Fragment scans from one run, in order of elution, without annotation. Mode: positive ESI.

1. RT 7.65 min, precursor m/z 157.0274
m/e	abundance
62.0005	39
72.9364	34
74.9288	74
82.0017	53
84.9594	23
88.9547	28
92.9033	46
92.9486	47
92.9745	51
97.0359	14
98.9822	29
106.9954	31
108.9697	22
110.9965	22
118.9348	8
126.9643	33
129.9271	100
129.9604	7
130.9460	31
132.8468	11
138.9506	18
150.9470	9

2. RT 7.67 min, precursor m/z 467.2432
m/e	abundance
185.0806	4
209.0786	5
237.0818	2
244.1283	2
248.1862	3
262.8743	2
284.1256	3
286.9088	2
305.0959	2
365.1482	4
379.2846	4
383.3077	4
391.1971	17
392.9479	6
398.8318	3
398.8704	2
405.1902	2
409.1727	3
421.1136	2
435.2163	33
448.9954	2
467.2454	100

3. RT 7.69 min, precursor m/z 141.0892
m/e	abundance
67.0525	5
72.0409	7
76.9281	100
76.9966	14
77.0881	3
79.0137	34
82.0206	6
92.9520	13
95.0063	19
96.9292	11
96.9503	1
105.0699	7
107.0087	9
109.0040	25
109.0247	17
120.9557	5
122.9129	10
123.0091	4
132.8981	11

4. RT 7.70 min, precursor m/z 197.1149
m/e	abundance
82.9450	50
84.9577	86
85.0291	25
103.0139	79
104.0297	55
117.0286	27
119.0837	37
121.0016	17
132.9011	49
133.0256	45
134.9168	50
134.9445	26
136.9338	65
143.9392	50
146.9599	100
147.0408	70
152.0679	41
152.8662	68
164.9425	20
164.9806	33
179.0101	25
197.1152	56

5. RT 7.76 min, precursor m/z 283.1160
m/e	abundance
155.0301	27
159.1200	19
160.9132	17
178.9621	73
198.8889	43
198.9482	24
204.9018	32
204.9791	58
209.0774	35
214.9435	53
218.8732	100
218.9272	27
221.0132	37
229.0196	21
232.9504	37
235.9471	46
239.8857	34
251.1254	33
264.9657	20
265.1014	18
277.3127	19
283.1176	31

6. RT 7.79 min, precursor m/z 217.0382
m/e	abundance
68.9811	11
70.0622	12
81.0187	9
84.9598	100
98.9729	6
106.0736	11
108.0325	7
122.9710	17
125.0434	13
136.9843	13
143.0379	7
152.9752	7
156.8881	12
166.9256	9
166.9563	14
166.9957	16
173.0464	7
173.0676	8
181.0047	8
184.9693	7
199.0120	6
199.0489	12

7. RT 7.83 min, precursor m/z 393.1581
m/e	abundance
170.0570	12
183.0602	6
187.0847	8
199.0539	11
233.0649	3
235.0697	4
255.1548	9
257.1307	4
273.0981	3
317.1530	3
319.1656	3
321.1175	4
324.8549	4
339.8925	4
347.1682	21
348.0193	3
356.9500	4
361.1782	6
365.1490	3
375.1245	3
375.1593	5
393.1575	100

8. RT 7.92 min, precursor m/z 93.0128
m/e	abundance
60.9485	2
61.0381	2
63.0003	3
74.9296	1
75.0025	28
75.0256	1
84.9605	16
90.9958	11
93.0131	100

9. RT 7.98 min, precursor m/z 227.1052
m/e	abundance
84.9598	4
100.9327	4
100.9925	16
117.0340	9
139.0504	13
145.0164	9
152.0578	10
153.0505	4
160.0547	8
161.0347	8
161.0662	14
174.0711	13
176.9147	6
176.9506	13
181.0817	6
183.0775	31
187.0258	6
189.0461	14
194.9402	5
198.9020	4
205.0888	31
227.1050	100

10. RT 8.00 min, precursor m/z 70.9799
m/e	abundance
69.5707	1
70.9813	13
71.0491	100
71.0803	2
71.0949	1
71.4145	1

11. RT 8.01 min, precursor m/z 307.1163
m/e	abundance
87.0453	23
87.0910	1
129.0559	16
129.1074	1
156.9578	10
193.1250	1
193.9335	6
202.9008	10
202.9283	2
209.8283	1
225.8236	16
225.9062	1
242.8761	5
243.2603	1
254.9555	20
257.0639	6
261.0258	2
287.0686	11
307.1188	100

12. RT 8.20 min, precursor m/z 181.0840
m/e	abundance
65.0385	8
84.9593	100
93.0128	23
111.0801	14
113.0962	28
116.9326	18
118.9332	5
120.0056	8
121.0058	7
123.0290	8
133.0038	5
134.8922	4
134.9419	26
136.0374	11
136.0769	11
137.0806	6
144.9211	9
144.9392	20
149.0020	5
150.9637	8
162.8946	5
163.0593	13

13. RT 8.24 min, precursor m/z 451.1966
m/e	abundance
198.9075	6
205.0408	9
215.8154	3
219.1158	12
235.0246	3
241.0466	5
259.0894	8
277.0929	5
317.1147	18
321.1215	25
335.0983	13
361.1593	6
365.1476	100
371.3394	14
375.1622	15
379.9429	4
393.2114	8
405.8589	3
413.1484	5
419.1896	53
420.2085	4
433.2120	7

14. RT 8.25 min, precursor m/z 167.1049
m/e	abundance
59.0165	14
71.0717	8
75.0514	22
84.9595	100
88.9514	67
90.9685	8
90.9818	20
102.9432	63
105.0110	51
109.0637	17
116.9287	25
117.0261	8
120.9528	33
121.1445	11
123.0066	38
123.0284	3
129.0678	30
134.9401	43
134.9581	44
135.0174	76
139.1023	13
148.9511	12

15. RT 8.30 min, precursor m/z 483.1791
m/e	abundance
303.1403	1
409.1778	11
410.1834	1
437.1749	3
483.1769	100

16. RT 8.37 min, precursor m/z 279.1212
m/e	abundance
51.0049	14
84.9607	5
86.0984	23
166.1621	14
170.9763	9
170.9913	6
173.0901	4
183.0036	10
184.8605	5
188.8549	19
189.0385	6
191.1026	9
196.9028	13
214.9198	13
221.0732	4
228.9880	7
233.1186	5
234.1196	10
249.1323	4
261.1082	9
264.0812	4
279.1189	100

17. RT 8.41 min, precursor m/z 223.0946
m/e	abundance
68.9835	26
84.9595	100
105.0300	37
129.9192	14
134.9980	20
135.0130	7
154.9051	52
158.9577	11
160.9678	24
163.1201	29
172.9314	18
172.9580	15
179.0997	50
186.9713	54
190.9382	42
190.9778	28
190.9914	8
191.0427	7
204.9044	23
204.9505	40
204.9809	48
208.9197	49

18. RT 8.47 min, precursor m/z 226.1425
m/e	abundance
164.0764	1
178.9319	1
179.9513	1
194.1172	11
194.8570	1
194.8856	1
194.9366	11
208.9317	3
226.1420	100

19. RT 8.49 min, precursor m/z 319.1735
m/e	abundance
70.0750	7
84.9607	4
127.0378	5
180.0924	7
188.9089	6
193.0538	7
204.9362	7
224.9141	5
225.0145	6
228.9689	4
240.9405	4
244.8595	7
254.8938	9
254.9108	5
256.9103	6
264.9266	4
268.8850	4
268.9202	11
268.9537	5
282.8860	5
287.1495	100
319.1731	80

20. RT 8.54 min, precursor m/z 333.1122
m/e	abundance
109.0295	14
109.0506	1
195.0372	3
213.0526	24
213.1080	2
226.9007	4
243.1138	3
248.9186	9
252.2342	2
268.8697	3
269.8304	6
273.1293	5
286.8907	3
289.1436	4
289.2561	3
296.8916	4
300.9079	2
300.9687	6
301.1537	6
315.0318	3
315.1042	2
333.1153	100

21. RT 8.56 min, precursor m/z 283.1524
m/e	abundance
55.0523	13
84.9600	18
139.0724	30
143.0718	23
159.1155	9
177.0514	10
179.0179	8
195.1360	49
195.1787	8
205.0546	24
205.9460	12
218.8949	10
223.0946	12
223.1174	24
228.9626	12
232.9544	14
233.0578	7
237.0484	12
251.0125	6
251.1236	17
251.1389	5
283.1493	100

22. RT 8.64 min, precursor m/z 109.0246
m/e	abundance
63.0610	2
74.9315	4
76.9295	30
78.9218	5
79.0143	23
84.9591	6
90.9784	3
95.0063	2
109.0245	100

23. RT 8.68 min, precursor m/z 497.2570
m/e	abundance
92.0576	14
96.0568	9
111.0419	10
185.0749	7
199.0938	24
214.1157	31
227.1244	7
230.1137	8
243.1219	9
244.1268	26
257.1371	16
271.1447	8
273.1394	7
287.1433	14
303.1374	8
375.1946	9
391.1954	8
435.2247	6
449.2406	11
461.8617	6
479.2473	18
497.2565	100

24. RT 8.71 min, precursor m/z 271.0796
m/e	abundance
136.9843	17
151.0016	24
176.9339	6
177.0552	14
183.0315	15
195.0719	42
196.9200	12
199.1810	58
206.9370	35
207.0272	17
207.0888	6
213.8963	38
213.9258	4
225.0399	4
225.0717	80
235.0647	8
242.8901	9
243.0867	6
249.1183	57
252.9072	42
260.0847	21
271.0763	100

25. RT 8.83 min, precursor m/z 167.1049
m/e	abundance
55.0512	13
58.9429	54
74.9289	28
84.9595	77
86.9554	25
88.9510	46
91.0539	25
102.9396	53
103.0025	18
104.9533	38
105.0074	58
106.9727	13
118.0125	32
118.9694	21
120.9542	52
129.0416	26
135.0215	100
136.9835	55
137.0378	32
148.9996	20
149.9561	43
154.1746	13

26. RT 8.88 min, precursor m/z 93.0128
m/e	abundance
60.9507	10
60.9838	2
63.0591	1
68.9820	10
74.9353	12
75.0009	27
84.9601	8
93.0131	100

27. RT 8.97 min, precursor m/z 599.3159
m/e	abundance
81.0348	3
81.0684	3
117.0674	3
123.0836	4
125.0600	6
153.0884	5
157.1042	3
159.1181	3
191.1424	3
193.1221	4
198.1152	3
199.0978	3
271.1113	3
315.1942	3
340.7168	3
377.1476	3
416.2224	5
451.2735	4
523.2721	15
549.3248	4
567.3030	11
599.3199	100

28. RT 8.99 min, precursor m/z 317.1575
m/e	abundance
58.9601	7
128.0435	8
140.0672	9
144.9880	7
151.0757	6
162.0250	9
172.0255	16
197.0121	8
203.0395	8
208.8988	10
216.8426	8
225.0440	10
230.9026	6
240.8546	5
252.8380	11
252.9357	11
265.7875	10
267.9873	7
271.1277	13
285.1310	100
299.1209	6
317.1588	82

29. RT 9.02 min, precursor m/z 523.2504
m/e	abundance
79.0539	34
81.0713	19
83.0463	100
173.1333	60
180.1021	86
184.1112	32
211.0714	19
227.0882	24
245.1587	39
251.1456	56
258.9518	22
368.8332	21
376.1456	21
385.1147	55
421.7144	49
443.2109	35
449.2380	22
451.2194	33
477.3134	50
477.9391	22
487.2976	23
498.8494	27

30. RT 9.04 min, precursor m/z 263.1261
m/e	abundance
68.9813	7
84.9621	7
130.0454	8
145.0123	16
156.8884	9
157.0149	4
161.0624	16
168.9814	6
174.0739	25
180.9274	9
180.9644	13
186.9871	5
188.9312	6
189.0425	9
196.0896	5
198.9099	10
198.9389	14
205.0822	7
212.9470	4
213.0678	12
244.9743	4
263.1249	100

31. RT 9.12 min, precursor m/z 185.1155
m/e	abundance
102.9391	9
104.9587	12
118.9727	16
120.9559	39
122.9689	37
123.0100	2
129.9176	39
129.9772	1
136.9837	100
137.0274	3
142.9810	9
148.9594	31
152.9804	55
185.1118	41

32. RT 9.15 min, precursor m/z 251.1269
m/e	abundance
84.9612	83
90.9785	13
97.0979	25
140.9816	14
141.0225	18
142.9824	11
151.0462	39
163.1083	8
165.0767	36
178.1409	13
182.9972	21
186.8251	25
189.1242	8
190.0831	10
190.9745	16
202.9396	12
204.9095	18
205.1141	15
215.9404	10
226.9536	18
230.9234	26
251.1249	100

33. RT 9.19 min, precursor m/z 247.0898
m/e	abundance
56.9631	45
84.9606	100
109.0998	20
113.0278	8
129.0224	96
136.9293	50
138.9745	10
140.9163	52
145.0120	16
158.0651	59
158.1131	4
170.9264	22
173.0485	50
182.9604	14
185.9022	43
192.9896	22
196.9872	36
200.9249	20
210.9278	19
214.9128	6
243.8900	44
247.0873	79

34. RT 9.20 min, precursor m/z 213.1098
m/e	abundance
56.9661	13
62.0085	8
81.0695	27
84.9603	100
85.0842	11
97.1127	4
121.1012	15
123.9552	13
133.1099	7
148.9543	12
150.9560	52
151.0066	1
154.9783	7
163.0151	54
176.8801	12
177.0309	5
180.9721	23
181.0824	61
181.1177	3
182.9357	17
194.9100	13
195.0857	3

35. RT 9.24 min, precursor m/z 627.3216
m/e	abundance
95.0842	1
254.9421	1
284.1519	1
386.7691	4
477.2368	1
584.6056	2
595.2495	1
615.5998	1
616.8778	6
616.9782	1
618.7643	3
622.6752	5
622.7445	2
623.0483	5
623.1232	2
623.2848	4
623.9666	1
624.3468	5
625.2831	5
625.4401	9
625.5632	1
627.3228	100

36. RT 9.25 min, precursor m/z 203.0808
m/e	abundance
74.9311	6
84.9606	33
108.0310	5
122.9667	2
127.0076	10
136.9888	1
138.0918	19
138.9258	9
142.1203	5
142.1345	2
152.9792	100
153.0409	2
154.9484	14
156.8901	8
158.9445	9
166.9940	23
171.9659	2
203.0807	7

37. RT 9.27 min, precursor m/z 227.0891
m/e	abundance
55.9288	1
58.9607	22
83.0841	35
83.1195	1
84.9604	100
85.0611	2
96.9958	30
113.0934	27
113.1330	1
123.0812	10
147.0773	2
148.9565	28
149.0061	2
151.0579	6
162.9357	36
165.0771	3
180.8946	16
194.9367	39
203.8758	2
206.1396	2
208.9692	25
210.1411	14

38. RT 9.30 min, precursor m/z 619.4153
m/e	abundance
75.0448	2
362.6857	2
550.7806	2
583.5578	7
583.6318	1
590.6539	6
591.4763	6
598.7416	5
605.0103	6
608.6699	6
608.7314	2
612.9694	6
614.5590	2
614.9608	1
615.1378	6
615.2090	7
615.4278	6
615.4789	6
616.4896	3
617.0070	3
617.1479	7
619.4170	100

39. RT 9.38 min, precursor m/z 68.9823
m/e	abundance
69.0356	100

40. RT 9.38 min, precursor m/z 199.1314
m/e	abundance
84.9599	26
99.0797	9
105.0349	22
120.9525	16
146.9896	2
148.9291	23
157.8423	3
167.0480	8
199.1323	100

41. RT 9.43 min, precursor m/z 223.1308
m/e	abundance
56.9629	21
69.0705	28
107.0817	30
115.1407	5
148.9565	33
153.0208	25
158.0480	10
158.9753	28
158.9883	10
159.0689	46
159.0945	6
160.9536	57
160.9768	26
172.9330	100
178.9604	31
179.0898	8
190.9437	56
190.9621	18
204.9272	9
205.0444	35
219.8391	9
223.1282	24

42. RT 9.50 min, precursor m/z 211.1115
m/e	abundance
56.0562	19
69.0680	26
84.9573	5
98.9725	56
98.9939	6
105.0354	78
105.0765	6
146.9569	28
148.9603	100
149.0105	5
150.9779	60
151.0451	6
160.9887	74
193.8306	11
211.1115	77

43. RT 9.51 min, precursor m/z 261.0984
m/e	abundance
56.9634	2
69.0693	2
84.9599	14
96.9958	11
98.0004	1
109.1020	10
113.0261	1
115.0084	4
141.0219	6
147.0263	2
155.0010	6
155.0391	7
159.0307	7
165.0590	3
171.0663	2
183.0697	14
196.9149	3
205.0402	12
211.0661	2
215.0939	3
224.9104	2
229.0755	100

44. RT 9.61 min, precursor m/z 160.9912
m/e	abundance
56.9634	8
61.0300	1
68.9826	10
69.0729	2
71.9546	13
72.9857	5
83.0089	4
84.9601	19
85.0647	14
98.9923	18
101.0093	7
104.9267	5
104.9941	7
116.9318	2
116.9702	7
117.0008	100
117.9363	1
129.0044	8
130.8980	2
142.9603	2
154.0192	5
160.9910	57

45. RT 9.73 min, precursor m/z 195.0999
m/e	abundance
71.0495	31
71.0656	5
77.0761	3
84.9603	100
93.0726	12
109.0629	19
143.0474	5
147.0207	72
148.9595	7
149.0961	21
150.8699	5
158.8990	4
162.9395	36
170.9545	39
170.9869	1
176.8737	12
180.1236	9
192.7824	15
195.0985	65

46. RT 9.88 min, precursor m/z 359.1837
m/e	abundance
123.0109	1
291.1508	1
326.9436	1
340.9065	1
343.6523	2
351.2016	4
353.8133	1
354.9836	2
359.1845	100

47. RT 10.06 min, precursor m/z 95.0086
m/e	abundance
75.0010	7
78.9952	2
85.9918	29
86.0212	1
92.9922	5
95.0087	100

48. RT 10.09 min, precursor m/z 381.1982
m/e	abundance
277.0875	1
295.3223	2
348.9158	1
349.0697	1
373.2120	2
373.7100	1
381.1969	100

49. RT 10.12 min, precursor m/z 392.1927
m/e	abundance
67.0175	20
86.0969	56
100.9936	18
133.0902	20
145.0166	51
151.0135	19
183.1505	24
189.0421	20
201.0374	16
233.0699	48
277.0998	33
283.8934	20
284.8838	21
304.1031	26
305.1431	38
307.0863	25
348.1621	98
357.1783	15
361.0031	19
370.1711	47
376.1889	100
383.2032	24

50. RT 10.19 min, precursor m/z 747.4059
m/e	abundance
107.0819	2
193.1242	2
419.2154	1
656.7905	3
673.3267	1
683.3892	1
683.4940	4
713.5734	4
729.7549	2
734.0341	2
734.1077	3
741.3005	4
741.3849	5
742.1658	4
742.2520	1
744.2170	4
744.7710	2
745.0179	4
745.1515	4
745.5142	7
745.6190	1
747.4025	100

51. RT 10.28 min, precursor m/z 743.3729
m/e	abundance
578.9818	6
648.9324	8
657.4980	6
693.1716	8
708.9426	8
709.8811	8
716.1242	6
724.4874	8
729.3889	8
730.8170	8
733.1308	8
735.5714	8
738.1523	7
738.3036	6
738.7262	8
739.4943	9
740.2542	8
740.3693	10
741.0714	7
741.5840	24
741.8401	17
743.3745	100

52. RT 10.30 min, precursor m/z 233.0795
m/e	abundance
84.9337	4
101.0612	7
129.0005	23
140.9178	100
170.9279	21
190.8982	46
196.9367	69
196.9931	3
200.9400	77

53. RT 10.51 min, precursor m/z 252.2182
m/e	abundance
147.0984	22
188.9464	39
203.0579	35
215.9388	100
234.9528	37

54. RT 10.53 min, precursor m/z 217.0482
m/e	abundance
110.9650	86
111.0103	4
142.9229	40
148.9567	76
150.9986	38
154.9792	36
166.9954	100
184.9502	15
186.9700	13
198.9295	25
202.9228	24

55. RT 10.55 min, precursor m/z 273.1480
m/e	abundance
167.1420	17
183.0663	31
183.1399	1
195.9454	20
209.0527	22
210.9333	22
224.9108	11
227.0593	62
245.2479	3
273.1486	100

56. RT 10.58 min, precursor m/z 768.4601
m/e	abundance
219.1142	1
245.1355	2
330.2060	3
361.7216	3
628.4879	4
711.8196	2
724.9965	4
729.8915	2
742.6508	4
757.9651	4
758.0322	5
758.5941	4
759.9819	4
760.1661	4
760.6097	4
764.8512	4
765.9943	4
766.0611	1
766.1766	5
766.5090	1
766.8140	5
768.4611	100

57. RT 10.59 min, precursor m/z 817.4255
m/e	abundance
583.4923	6
726.2584	5
736.0181	4
741.1726	4
764.8770	6
780.2768	6
789.8989	6
809.4230	6
811.8873	6
812.4678	5
812.8240	6
812.9442	6
813.0449	11
813.2079	5
813.4260	6
814.0306	6
814.7476	5
814.8982	6
815.3198	6
815.4699	6
815.5936	6
817.4270	100

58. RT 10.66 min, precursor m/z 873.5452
m/e	abundance
133.0904	2
177.1125	2
360.2136	2
668.9841	2
783.4575	4
815.5206	4
822.1236	4
850.7048	4
855.1559	5
855.9357	5
856.0217	6
856.5294	1
867.1324	2
867.9457	5
869.5128	4
871.1171	4
871.1670	6
871.5072	4
871.7097	5
871.8015	5
871.8443	7
873.5437	100

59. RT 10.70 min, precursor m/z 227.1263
m/e	abundance
84.9589	66
100.1109	82
121.0859	34
121.0972	8
149.9082	62
153.0170	29
194.9401	73
195.0860	57
195.2362	9
209.0135	54
227.1236	100

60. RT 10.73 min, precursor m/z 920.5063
m/e	abundance
564.6660	8
773.2357	8
793.5640	8
796.0593	10
832.7719	10
846.8517	9
860.4897	10
868.7045	9
907.4708	8
913.9050	10
915.3986	10
916.2282	10
916.4187	10
916.9164	10
917.2589	10
917.6147	10
917.9944	10
918.2811	13
918.3325	19
918.4110	21
918.9786	11
920.5117	100

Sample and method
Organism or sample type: Mus musculus
Instrument: 6545 Q-TOF LC/MS
Material: bronchoalveolar lavage fluid
Health: ARDS model
Latitude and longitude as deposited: 40.00 N, 83.02 W
Extract: chloroform-methanol-water (1:3:1)
Treatment: LPS ARDS plus IL4 engineered EVs
Title: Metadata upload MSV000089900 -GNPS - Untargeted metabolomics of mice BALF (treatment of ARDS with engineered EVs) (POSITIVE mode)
